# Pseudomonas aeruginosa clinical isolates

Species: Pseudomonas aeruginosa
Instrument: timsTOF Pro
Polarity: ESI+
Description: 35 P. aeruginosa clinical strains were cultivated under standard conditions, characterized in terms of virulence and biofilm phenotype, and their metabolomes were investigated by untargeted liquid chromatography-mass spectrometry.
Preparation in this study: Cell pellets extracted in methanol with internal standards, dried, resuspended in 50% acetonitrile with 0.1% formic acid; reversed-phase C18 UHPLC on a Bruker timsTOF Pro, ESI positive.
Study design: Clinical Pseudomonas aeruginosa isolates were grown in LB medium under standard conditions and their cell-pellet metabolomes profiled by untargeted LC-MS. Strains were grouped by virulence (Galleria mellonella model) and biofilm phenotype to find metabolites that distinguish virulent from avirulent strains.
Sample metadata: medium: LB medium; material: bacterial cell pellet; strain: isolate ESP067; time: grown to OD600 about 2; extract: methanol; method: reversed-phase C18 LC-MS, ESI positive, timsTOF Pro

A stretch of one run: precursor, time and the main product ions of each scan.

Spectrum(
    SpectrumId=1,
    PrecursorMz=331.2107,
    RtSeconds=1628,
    peaks=[(83.0845, 86), (97.0648, 100), (124.0886, 84), (128.9551, 77), (142.0659, 133), (144.0838, 61), (155.0649, 77), (158.1002, 112), (171.1028, 173), (179.0707, 58), (182.0957, 121), (184.1521, 79), (194.0965, 68), (196.0989, 84), (209.1176, 70), (244.1139, 58), (258.1404, 61), (265.1087, 82), (275.1537, 79), (299.1526, 152), (301.1653, 72), (331.2105, 999)]
)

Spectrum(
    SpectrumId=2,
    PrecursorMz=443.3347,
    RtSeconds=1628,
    peaks=[(58.0525, 36), (81.0679, 39), (101.0723, 101), (163.1009, 38), (174.1309, 63), (179.9468, 53), (194.1133, 57), (219.1039, 41), (226.9494, 60), (283.2285, 30), (303.1505, 46), (309.1301, 28), (317.2172, 25), (366.1683, 52), (414.3168, 27), (441.4816, 49), (443.3366, 999)]
)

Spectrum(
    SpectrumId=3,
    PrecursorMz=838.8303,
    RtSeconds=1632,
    peaks=[(90.9769, 999), (91.9833, 63), (132.0835, 32), (137.1176, 45), (156.9572, 38), (158.9644, 380), (162.0477, 79), (168.0293, 34), (197.1189, 36), (198.1258, 37), (226.9515, 806), (269.2303, 36), (273.1790, 36), (276.1765, 52), (331.2173, 33), (362.9244, 282), (375.1934, 42), (430.9145, 344), (431.9203, 39), (438.1035, 39), (764.5221, 48), (838.8279, 65)]
)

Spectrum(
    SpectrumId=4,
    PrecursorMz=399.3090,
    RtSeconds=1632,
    peaks=[(81.0174, 320), (90.9775, 48), (94.0676, 81), (98.9865, 60), (109.0506, 50), (122.0644, 75), (123.0642, 54), (128.9518, 64), (129.9851, 105), (150.0878, 105), (165.1162, 54), (167.0599, 52), (174.1151, 58), (183.1073, 70), (194.1133, 175), (226.9489, 99), (227.9559, 56), (236.1250, 56), (264.1528, 87), (312.0839, 54), (333.2053, 73), (399.3084, 999)]
)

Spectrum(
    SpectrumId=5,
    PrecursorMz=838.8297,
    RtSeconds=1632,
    peaks=[(90.9771, 834), (91.9799, 57), (142.9398, 54), (155.0844, 63), (158.9649, 107), (162.0499, 91), (174.1278, 103), (209.0801, 45), (226.9516, 999), (227.9596, 60), (294.9385, 189), (306.9337, 60), (311.0474, 52), (311.1843, 46), (329.2013, 45), (362.9263, 478), (364.9318, 43), (387.1939, 51), (430.9145, 298), (485.3542, 45), (566.8865, 54), (836.7793, 51)]
)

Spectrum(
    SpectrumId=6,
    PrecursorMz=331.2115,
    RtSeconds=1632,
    peaks=[(58.0668, 93), (59.0597, 70), (97.0625, 93), (105.0376, 91), (121.0882, 86), (128.9548, 75), (158.0957, 249), (167.0821, 47), (174.1262, 104), (184.1122, 86), (194.1116, 47), (198.1295, 54), (217.0815, 88), (258.1299, 62), (271.0695, 83), (273.0677, 49), (286.1410, 57), (287.1493, 99), (299.1532, 140), (304.1972, 57), (315.1821, 52), (331.2088, 999)]
)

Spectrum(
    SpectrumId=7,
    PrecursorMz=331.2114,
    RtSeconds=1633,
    peaks=[(91.0531, 174), (101.0703, 54), (156.0824, 64), (158.0947, 52), (173.1112, 50), (186.0508, 64), (194.0199, 83), (194.0981, 56), (195.1014, 64), (227.0745, 64), (260.1255, 44), (262.0373, 52), (273.1038, 79), (275.1570, 66), (284.2634, 52), (285.1371, 62), (286.1460, 64), (301.1708, 116), (302.1669, 48), (304.2304, 71), (315.1618, 50), (331.2117, 999)]
)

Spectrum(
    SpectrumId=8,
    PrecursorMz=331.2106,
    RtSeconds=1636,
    peaks=[(71.0876, 110), (119.0821, 94), (128.9536, 140), (132.1033, 92), (144.0840, 94), (158.0958, 200), (171.1036, 147), (172.1085, 92), (179.1087, 67), (184.1083, 62), (194.1115, 74), (238.1624, 55), (245.1201, 92), (254.0976, 71), (258.1356, 53), (269.1217, 74), (286.1465, 76), (288.1512, 48), (299.1560, 48), (331.2126, 999)]
)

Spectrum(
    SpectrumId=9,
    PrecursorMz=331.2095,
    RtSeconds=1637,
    peaks=[(57.0700, 96), (132.0827, 45), (134.0921, 87), (135.0986, 74), (158.9646, 49), (175.0340, 54), (189.0114, 89), (194.0944, 51), (194.1152, 92), (211.0605, 60), (217.9896, 47), (231.1051, 40), (259.1286, 47), (261.1480, 45), (276.1555, 85), (285.1351, 76), (286.1453, 40), (299.1593, 83), (300.1625, 60), (301.1679, 168), (305.2014, 65), (331.2098, 999)]
)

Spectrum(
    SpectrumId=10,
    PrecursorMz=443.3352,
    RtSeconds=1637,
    peaks=[(78.9752, 62), (81.0696, 99), (90.9770, 62), (97.1002, 67), (117.0920, 50), (123.1158, 60), (131.0371, 73), (132.9872, 71), (158.0572, 41), (158.0942, 88), (159.1181, 41), (162.1262, 123), (173.0779, 56), (175.1356, 52), (241.0436, 34), (269.1380, 69), (306.9067, 43), (356.3336, 75), (403.2948, 47), (414.7931, 67), (416.3339, 49), (443.3331, 999)]
)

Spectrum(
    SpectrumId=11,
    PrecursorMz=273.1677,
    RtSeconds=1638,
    peaks=[(118.0651, 52), (143.0474, 49), (143.1053, 34), (146.0660, 47), (158.0601, 67), (172.0790, 94), (188.0736, 73), (207.1242, 101), (244.1141, 62), (258.1297, 36), (273.1675, 999)]
)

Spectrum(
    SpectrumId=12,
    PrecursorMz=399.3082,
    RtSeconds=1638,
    peaks=[(81.0190, 185), (90.9769, 80), (95.0600, 38), (101.0697, 50), (123.0626, 56), (136.0751, 105), (156.9588, 62), (165.1143, 51), (184.1137, 46), (198.1295, 40), (217.1019, 48), (233.0377, 30), (236.1280, 85), (243.0816, 40), (244.2128, 40), (246.1393, 35), (283.1361, 54), (313.0235, 35), (332.1414, 32), (354.1917, 62), (381.2133, 59), (399.3076, 999)]
)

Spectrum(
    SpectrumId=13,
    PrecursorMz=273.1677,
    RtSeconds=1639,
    peaks=[(99.0425, 70), (105.0346, 74), (115.0386, 64), (123.0793, 86), (130.0695, 53), (150.0611, 76), (158.0572, 74), (159.0681, 286), (172.0763, 76), (172.9852, 33), (186.0443, 45), (204.0611, 56), (215.0935, 47), (218.9951, 49), (227.0266, 43), (229.0789, 43), (232.1109, 47), (273.1673, 999)]
)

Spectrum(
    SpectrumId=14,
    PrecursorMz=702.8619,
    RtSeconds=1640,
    peaks=[(90.9769, 571), (158.9645, 66), (198.1267, 31), (226.9518, 999), (227.9540, 41), (294.9395, 95), (362.9275, 74), (700.6753, 69)]
)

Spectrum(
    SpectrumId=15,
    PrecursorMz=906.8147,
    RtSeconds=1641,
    peaks=[(59.0490, 48), (71.0865, 47), (90.9774, 999), (158.9633, 315), (162.0516, 61), (165.1127, 73), (174.1256, 48), (225.9682, 59), (226.9521, 674), (248.0257, 65), (290.9778, 64), (292.9283, 49), (294.9408, 73), (305.1989, 44), (315.1927, 45), (362.9268, 318), (364.9250, 44), (368.2142, 55), (430.9158, 296), (442.8532, 44), (634.8812, 71), (828.4217, 45)]
)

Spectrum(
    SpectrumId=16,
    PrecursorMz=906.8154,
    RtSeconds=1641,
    peaks=[(90.9767, 999), (119.0072, 48), (132.0799, 52), (140.0676, 63), (156.9553, 52), (158.9649, 222), (172.1123, 47), (174.1260, 92), (186.1214, 54), (226.9523, 653), (227.9560, 87), (294.9407, 97), (295.9373, 48), (299.1538, 47), (324.9941, 51), (362.9269, 270), (363.9309, 67), (430.9151, 326), (498.8996, 116), (677.4674, 44), (792.4702, 44), (904.7679, 48)]
)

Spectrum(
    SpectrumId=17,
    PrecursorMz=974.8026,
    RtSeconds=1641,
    peaks=[(90.9769, 999), (132.0815, 51), (156.9539, 153), (158.9644, 604), (162.9546, 51), (194.0244, 105), (199.0945, 92), (224.9418, 80), (225.0711, 62), (226.9514, 641), (227.9523, 123), (294.9382, 208), (360.1267, 84), (362.9272, 503), (428.9051, 82), (430.9130, 393), (440.9547, 56), (485.8928, 64), (498.9005, 208), (566.9045, 75), (842.7364, 56), (863.6172, 56)]
)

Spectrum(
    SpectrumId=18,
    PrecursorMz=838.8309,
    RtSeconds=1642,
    peaks=[(57.0681, 49), (90.9769, 999), (92.9811, 42), (156.9546, 442), (158.9483, 52), (158.9657, 99), (195.1058, 53), (215.0841, 43), (216.9230, 46), (224.9409, 86), (226.9520, 487), (227.9537, 57), (291.9196, 43), (292.9265, 232), (294.9347, 84), (347.1568, 42), (360.9169, 54), (362.9236, 215), (426.8965, 53), (428.9047, 154), (430.9125, 93), (634.8755, 44)]
)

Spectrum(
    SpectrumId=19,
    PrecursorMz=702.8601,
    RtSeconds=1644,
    peaks=[(90.9766, 664), (91.9807, 40), (156.9540, 112), (158.9638, 170), (224.9408, 60), (226.9519, 999), (292.9304, 92), (294.9396, 88), (362.9297, 60), (430.9145, 61), (498.8988, 31)]
)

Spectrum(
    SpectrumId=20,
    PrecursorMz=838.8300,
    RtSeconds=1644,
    peaks=[(90.9768, 999), (91.9813, 31), (156.9546, 120), (158.9650, 128), (226.9517, 929), (227.9534, 55), (288.9235, 41), (292.9269, 38), (294.9388, 79), (362.9259, 235), (430.9123, 218), (498.9043, 68)]
)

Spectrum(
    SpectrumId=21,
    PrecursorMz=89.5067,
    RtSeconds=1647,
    peaks=[(55.9338, 549), (57.9344, 261), (65.9859, 30), (68.9938, 111), (70.9900, 50), (71.9288, 98), (72.9357, 131), (76.9848, 35), (77.9979, 537), (81.9371, 213), (82.9961, 999), (83.9952, 108), (87.0036, 302), (88.0037, 69)]
)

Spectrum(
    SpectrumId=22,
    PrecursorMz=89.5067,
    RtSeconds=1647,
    peaks=[(55.9338, 859), (57.9342, 365), (68.9930, 382), (71.9285, 62), (71.9395, 41), (71.9901, 50), (72.9366, 204), (75.9873, 63), (75.9955, 44), (77.9981, 902), (78.9979, 189), (79.9412, 47), (81.9371, 360), (81.9994, 48), (82.9958, 999), (83.9388, 37), (83.9962, 79), (84.9917, 82), (85.9405, 56), (85.9905, 41), (87.0033, 277), (87.9224, 49)]
)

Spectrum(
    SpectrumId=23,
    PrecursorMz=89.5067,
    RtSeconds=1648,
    peaks=[(53.9384, 72), (55.9340, 999), (56.9349, 44), (57.9340, 479), (59.9292, 168), (72.9365, 116), (81.9367, 349)]
)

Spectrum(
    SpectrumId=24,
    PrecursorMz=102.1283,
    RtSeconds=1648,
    peaks=[(56.9628, 62), (58.0648, 260), (58.9783, 57), (59.0588, 97), (70.0128, 109), (74.0983, 87), (79.0210, 104), (84.9588, 126), (102.1278, 999)]
)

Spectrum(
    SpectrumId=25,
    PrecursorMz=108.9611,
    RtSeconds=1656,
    peaks=[(55.9341, 181), (61.9834, 81), (67.9324, 35), (68.9512, 71), (68.9933, 395), (72.9349, 66), (76.9997, 165), (77.9983, 999), (81.9362, 157), (81.9998, 113), (82.9961, 415), (86.0064, 86), (87.0033, 294), (90.9031, 52), (92.0014, 71), (97.0004, 241), (97.9337, 59), (98.9557, 69), (99.9488, 253), (108.9607, 64)]
)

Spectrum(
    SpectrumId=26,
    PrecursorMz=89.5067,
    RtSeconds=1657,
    peaks=[(55.9338, 425), (56.9343, 93), (60.9843, 85), (66.9966, 97), (68.9923, 464), (70.9412, 75), (71.9292, 137), (72.9367, 230), (75.9857, 97), (77.0010, 79), (77.9983, 941), (78.9986, 104), (81.9369, 591), (81.9993, 187), (82.9958, 999), (85.9879, 75), (86.0053, 72), (87.0045, 383), (88.0041, 147)]
)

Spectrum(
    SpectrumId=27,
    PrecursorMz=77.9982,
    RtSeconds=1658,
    peaks=[(46.9936, 233), (48.9728, 111), (55.9313, 39), (56.9329, 54), (61.0102, 72), (62.0182, 196), (62.9902, 148), (63.9973, 999), (64.9978, 63), (68.9516, 70), (69.9872, 63)]
)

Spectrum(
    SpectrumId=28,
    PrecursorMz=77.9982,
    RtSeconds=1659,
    peaks=[(48.9727, 45), (55.9325, 58), (56.4891, 57), (57.4864, 50), (60.9865, 62), (62.0179, 100), (62.9809, 38), (62.9891, 61), (63.0190, 47), (63.9971, 999), (66.9930, 45), (69.9899, 38), (70.9887, 44), (71.4875, 154), (72.9355, 112), (75.4960, 55), (76.4859, 228)]
)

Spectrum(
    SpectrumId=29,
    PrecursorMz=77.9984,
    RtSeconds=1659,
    peaks=[(46.9934, 40), (48.9727, 60), (56.9403, 46), (61.0097, 95), (62.0186, 67), (62.9877, 31), (63.9972, 999), (68.9515, 97), (71.4884, 33), (72.9358, 89), (75.4963, 47), (76.4876, 52), (77.9971, 59)]
)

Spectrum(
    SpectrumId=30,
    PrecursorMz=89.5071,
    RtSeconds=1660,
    peaks=[(53.9381, 140), (54.9382, 61), (55.9337, 718), (57.9337, 154), (60.9841, 73), (66.9712, 69), (67.9954, 83), (68.9926, 451), (71.9864, 109), (72.0806, 57), (72.9361, 190), (75.9908, 85), (76.9879, 131), (76.9996, 71), (77.9985, 999), (79.9428, 59), (81.9366, 587), (82.9957, 954), (83.9961, 73), (85.9920, 79), (87.0037, 374), (88.0052, 71)]
)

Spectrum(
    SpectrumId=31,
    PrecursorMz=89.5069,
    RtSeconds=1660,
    peaks=[(51.0081, 66), (51.9405, 36), (55.9339, 999), (56.9344, 60), (57.9348, 481), (59.9285, 173), (61.9264, 52), (70.9899, 86), (71.9291, 144), (72.9370, 270), (76.9865, 83), (79.9468, 58), (81.9366, 563), (83.9366, 45), (86.9406, 49)]
)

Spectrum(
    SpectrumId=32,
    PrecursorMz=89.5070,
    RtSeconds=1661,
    peaks=[(51.9381, 39), (55.9341, 999), (57.9342, 263), (60.9306, 34), (69.9362, 31), (71.9281, 54), (72.9367, 207), (81.9371, 375)]
)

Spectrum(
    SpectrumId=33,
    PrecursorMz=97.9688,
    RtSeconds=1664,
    peaks=[(55.9337, 176), (56.9411, 120), (62.9816, 159), (63.0174, 275), (68.9920, 120), (71.9518, 102), (72.0232, 362), (76.9865, 123), (77.0210, 999), (77.9979, 571), (81.9379, 108), (82.9959, 437), (85.0063, 84), (86.0080, 144), (87.0026, 218), (87.9221, 84), (88.9926, 69), (96.0061, 111)]
)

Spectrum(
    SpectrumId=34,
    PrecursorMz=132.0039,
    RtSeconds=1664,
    peaks=[(55.9325, 69), (57.9345, 75), (59.9280, 59), (60.9860, 874), (61.9265, 103), (62.9811, 182), (67.9347, 89), (78.9965, 216), (80.9919, 269), (86.0953, 61), (87.9050, 55), (88.9921, 999), (90.9036, 91), (90.9889, 453), (91.9581, 65), (95.9423, 59), (106.0659, 73), (116.9877, 85), (118.9061, 67), (118.9371, 55), (118.9955, 77), (128.9357, 55)]
)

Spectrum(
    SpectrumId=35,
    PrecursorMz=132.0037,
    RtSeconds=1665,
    peaks=[(45.9799, 42), (46.9867, 49), (47.9658, 47), (55.0539, 45), (55.9345, 142), (56.9652, 35), (57.0568, 63), (60.9860, 999), (62.9282, 129), (62.9813, 308), (69.9323, 36), (71.9282, 95), (72.9355, 45), (78.9967, 205), (80.9919, 118), (88.9924, 690), (90.9018, 57), (90.9885, 365), (106.0669, 62), (116.9889, 48), (116.9990, 55), (118.9946, 145)]
)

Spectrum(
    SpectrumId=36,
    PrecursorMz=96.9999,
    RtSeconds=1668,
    peaks=[(55.0193, 85), (55.9359, 50), (56.9420, 238), (56.9617, 38), (63.0175, 331), (64.0258, 221), (69.0232, 133), (72.0229, 999), (77.0000, 98), (77.0209, 826), (77.9986, 115), (95.0018, 105)]
)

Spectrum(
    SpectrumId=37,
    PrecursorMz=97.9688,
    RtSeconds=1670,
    peaks=[(55.0198, 164), (55.9339, 315), (56.9416, 141), (62.9618, 94), (63.0178, 218), (68.9930, 94), (69.0226, 141), (70.9410, 127), (70.9899, 97), (71.9387, 101), (71.9524, 137), (72.0228, 999), (72.9365, 101), (73.9369, 101), (77.0210, 932), (77.9971, 127), (78.9820, 134), (81.9579, 121), (82.9958, 593), (87.0062, 261), (90.9877, 114), (95.0187, 121)]
)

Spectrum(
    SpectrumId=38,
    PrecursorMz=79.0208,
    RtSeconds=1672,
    peaks=[(46.9939, 73), (61.0099, 123), (62.0177, 51), (63.9972, 999), (79.0206, 645)]
)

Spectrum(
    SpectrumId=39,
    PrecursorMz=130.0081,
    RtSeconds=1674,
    peaks=[(45.9791, 90), (54.0337, 39), (55.9339, 171), (57.9334, 101), (60.9859, 999), (62.9818, 386), (67.9335, 72), (69.0675, 48), (69.9320, 35), (71.9284, 100), (72.9367, 109), (77.0371, 54), (78.9958, 286), (79.0530, 39), (80.9924, 137), (84.0807, 148), (88.9925, 937), (89.9924, 35), (90.9036, 78), (90.9880, 330), (118.9853, 57), (118.9943, 58)]
)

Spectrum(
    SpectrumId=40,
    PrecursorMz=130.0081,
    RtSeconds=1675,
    peaks=[(46.9860, 65), (54.0313, 51), (55.0550, 92), (55.9343, 224), (56.0488, 169), (57.0565, 96), (57.9332, 55), (60.9859, 999), (61.0110, 58), (62.9821, 280), (62.9895, 59), (67.9336, 73), (69.0333, 56), (69.0691, 100), (71.9281, 48), (78.0459, 46), (78.9962, 185), (80.9944, 80), (85.0859, 52), (88.9925, 771), (90.9884, 543), (118.9952, 250)]
)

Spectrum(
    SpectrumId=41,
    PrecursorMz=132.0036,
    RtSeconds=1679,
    peaks=[(45.9796, 102), (46.9868, 147), (50.0147, 115), (55.9339, 195), (57.0564, 120), (60.9861, 999), (62.9798, 206), (62.9880, 48), (72.9967, 91), (77.0386, 99), (78.9960, 502), (80.9916, 125), (84.0800, 112), (86.0957, 150), (88.9919, 619), (90.9054, 61), (90.9760, 96), (90.9900, 232), (118.9966, 72)]
)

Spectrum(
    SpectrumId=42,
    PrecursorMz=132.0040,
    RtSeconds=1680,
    peaks=[(45.0313, 41), (46.9862, 33), (54.9466, 34), (55.9362, 36), (57.0564, 45), (59.0479, 42), (60.9859, 999), (62.9823, 197), (67.9361, 44), (69.0706, 87), (71.9277, 33), (72.0797, 32), (78.9972, 232), (80.9903, 37), (84.0800, 38), (88.9919, 650), (89.9429, 56), (90.9764, 52), (90.9883, 348), (95.0034, 39), (118.9846, 35), (118.9933, 46)]
)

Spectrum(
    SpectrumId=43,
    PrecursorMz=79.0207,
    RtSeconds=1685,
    peaks=[(46.9939, 78), (48.9731, 30), (61.0103, 147), (62.0182, 70), (63.9972, 999), (79.0205, 568)]
)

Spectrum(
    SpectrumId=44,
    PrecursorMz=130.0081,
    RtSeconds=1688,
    peaks=[(55.9340, 169), (59.0487, 58), (59.9290, 70), (60.9857, 999), (62.9818, 120), (67.9325, 46), (69.9351, 58), (70.0644, 57), (72.9977, 54), (75.9423, 30), (78.9963, 226), (80.9918, 70), (86.0961, 47), (88.9792, 68), (88.9920, 405), (90.9888, 382), (100.9439, 180), (102.0488, 44), (116.9323, 46), (116.9983, 55), (118.9953, 141)]
)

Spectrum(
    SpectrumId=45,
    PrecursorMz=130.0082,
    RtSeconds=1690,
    peaks=[(46.9852, 157), (55.9352, 102), (56.0478, 259), (57.9330, 149), (59.9303, 84), (60.9855, 143), (61.9262, 99), (62.9812, 178), (65.9387, 108), (68.9516, 82), (71.9282, 114), (78.9970, 172), (80.9929, 70), (82.9311, 76), (88.9923, 999), (90.9895, 119), (95.0491, 122), (116.9879, 67), (118.9934, 140)]
)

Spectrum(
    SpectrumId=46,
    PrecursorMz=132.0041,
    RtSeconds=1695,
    peaks=[(45.9777, 226), (55.9335, 91), (56.9649, 127), (59.9280, 127), (60.9855, 630), (62.9828, 85), (64.8897, 41), (70.0658, 118), (71.9291, 140), (72.9357, 135), (77.0371, 110), (78.9968, 195), (80.9920, 165), (84.0784, 52), (88.9927, 999), (90.9035, 44), (90.9463, 58), (90.9880, 91), (95.9808, 121), (106.0694, 77), (116.9303, 80), (118.9937, 94)]
)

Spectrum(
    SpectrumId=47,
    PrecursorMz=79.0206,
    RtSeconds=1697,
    peaks=[(46.9942, 64), (61.0101, 116), (62.0180, 114), (62.9890, 51), (63.9972, 999), (79.0206, 521)]
)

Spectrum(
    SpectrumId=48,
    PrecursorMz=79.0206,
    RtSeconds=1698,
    peaks=[(46.9943, 34), (61.0103, 130), (62.0172, 80), (62.9894, 45), (63.9973, 999), (79.0207, 491)]
)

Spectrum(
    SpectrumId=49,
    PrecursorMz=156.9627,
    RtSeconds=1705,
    peaks=[(56.0475, 55), (58.0646, 98), (60.9857, 210), (63.0011, 188), (63.9982, 43), (72.9859, 950), (77.0367, 38), (78.9836, 43), (78.9956, 40), (79.0203, 72), (88.9819, 118), (88.9931, 103), (100.9968, 78), (106.9641, 91), (106.9932, 193), (116.9770, 999), (125.0012, 38), (138.9635, 50)]
)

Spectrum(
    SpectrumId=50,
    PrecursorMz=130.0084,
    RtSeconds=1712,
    peaks=[(49.9811, 92), (58.9698, 209), (60.9857, 644), (62.9871, 92), (66.9885, 113), (71.9281, 51), (72.9347, 119), (72.9962, 83), (73.0512, 78), (78.9974, 260), (80.0647, 122), (84.0814, 230), (86.0202, 122), (86.0953, 98), (88.9820, 999), (88.9917, 188), (97.0084, 66), (106.9951, 95), (107.9518, 98), (116.9871, 304)]
)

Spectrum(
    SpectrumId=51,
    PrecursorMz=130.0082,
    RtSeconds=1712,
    peaks=[(55.9335, 149), (56.9650, 146), (59.9299, 109), (60.9856, 450), (65.9641, 158), (78.9970, 223), (86.0169, 124), (88.9813, 999), (106.9935, 68), (116.9882, 357)]
)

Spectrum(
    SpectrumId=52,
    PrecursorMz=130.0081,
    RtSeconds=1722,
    peaks=[(55.9347, 74), (60.9863, 374), (74.0227, 80), (78.9977, 185), (84.0796, 211), (86.0177, 120), (88.9805, 999), (88.9920, 308), (102.0125, 66), (106.9920, 111), (116.9823, 49), (126.9893, 106), (130.0089, 103)]
)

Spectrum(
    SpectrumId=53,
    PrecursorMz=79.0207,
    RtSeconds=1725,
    peaks=[(46.9945, 52), (61.0102, 130), (62.0176, 103), (63.9973, 999), (79.0207, 541)]
)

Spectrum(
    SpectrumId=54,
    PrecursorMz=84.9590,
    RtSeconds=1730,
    peaks=[(49.0066, 194), (56.0486, 202), (56.9639, 242), (67.9360, 158), (68.0553, 128), (84.9582, 999)]
)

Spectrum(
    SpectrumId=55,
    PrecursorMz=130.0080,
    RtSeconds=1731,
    peaks=[(46.0636, 76), (58.9680, 57), (60.9864, 212), (71.9292, 49), (72.9362, 48), (74.0225, 91), (78.9982, 250), (84.0834, 63), (84.9595, 63), (85.0826, 51), (86.0190, 288), (88.9319, 49), (88.9811, 999), (89.9383, 37), (97.0183, 72), (106.9919, 101), (116.9895, 130), (126.9875, 61), (130.0071, 58)]
)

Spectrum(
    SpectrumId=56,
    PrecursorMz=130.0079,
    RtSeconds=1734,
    peaks=[(55.0542, 113), (55.9323, 110), (60.9853, 999), (62.9818, 194), (62.9892, 97), (77.0368, 102), (80.9925, 173), (88.9806, 73), (88.9929, 220), (89.9894, 60), (90.9892, 299), (90.9986, 66)]
)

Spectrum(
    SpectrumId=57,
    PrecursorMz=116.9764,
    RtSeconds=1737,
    peaks=[(58.9670, 98), (60.9860, 181), (72.0802, 999), (72.9855, 115), (81.0683, 98), (88.9528, 66), (88.9922, 54), (100.0765, 69), (102.9533, 105), (103.9544, 108)]
)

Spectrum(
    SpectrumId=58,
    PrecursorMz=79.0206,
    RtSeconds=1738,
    peaks=[(46.9938, 52), (48.9736, 37), (61.0103, 100), (62.0187, 33), (62.9896, 40), (63.9970, 999), (79.0208, 499)]
)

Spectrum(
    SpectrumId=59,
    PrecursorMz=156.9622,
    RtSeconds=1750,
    peaks=[(60.9863, 151), (63.0023, 159), (72.9860, 733), (78.9838, 58), (78.9983, 38), (79.0211, 35), (88.9813, 76), (88.9912, 181), (90.9966, 30), (103.0540, 76), (106.9929, 196), (111.9616, 35), (116.9766, 999), (129.9609, 41), (138.9503, 31), (138.9666, 43)]
)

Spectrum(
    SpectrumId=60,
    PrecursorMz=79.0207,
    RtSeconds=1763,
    peaks=[(46.9937, 47), (61.0100, 156), (62.0178, 119), (62.9890, 81), (63.9972, 999), (79.0209, 548)]
)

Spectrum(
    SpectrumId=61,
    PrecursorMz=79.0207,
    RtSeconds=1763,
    peaks=[(46.9938, 78), (61.0099, 103), (62.0181, 47), (62.9895, 62), (63.9971, 999), (79.0207, 502)]
)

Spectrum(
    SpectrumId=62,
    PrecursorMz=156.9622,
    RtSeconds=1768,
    peaks=[(60.9861, 288), (63.0000, 59), (63.9970, 70), (68.9812, 35), (69.0686, 58), (72.9363, 32), (72.9857, 594), (79.0205, 202), (79.0541, 36), (88.9816, 53), (88.9913, 74), (96.9947, 45), (97.9588, 36), (98.9913, 35), (100.9921, 96), (106.9930, 224), (116.9761, 999), (120.9435, 35), (138.9499, 38), (156.9596, 40)]
)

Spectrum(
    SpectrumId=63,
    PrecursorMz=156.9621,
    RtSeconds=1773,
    peaks=[(60.9860, 70), (61.0445, 44), (63.0008, 51), (70.9421, 39), (72.9857, 537), (78.9822, 40), (78.9956, 45), (79.0198, 69), (88.9825, 70), (88.9919, 151), (96.9870, 45), (106.9637, 38), (106.9924, 268), (107.0451, 40), (116.9769, 999), (130.0650, 64), (138.9516, 72)]
)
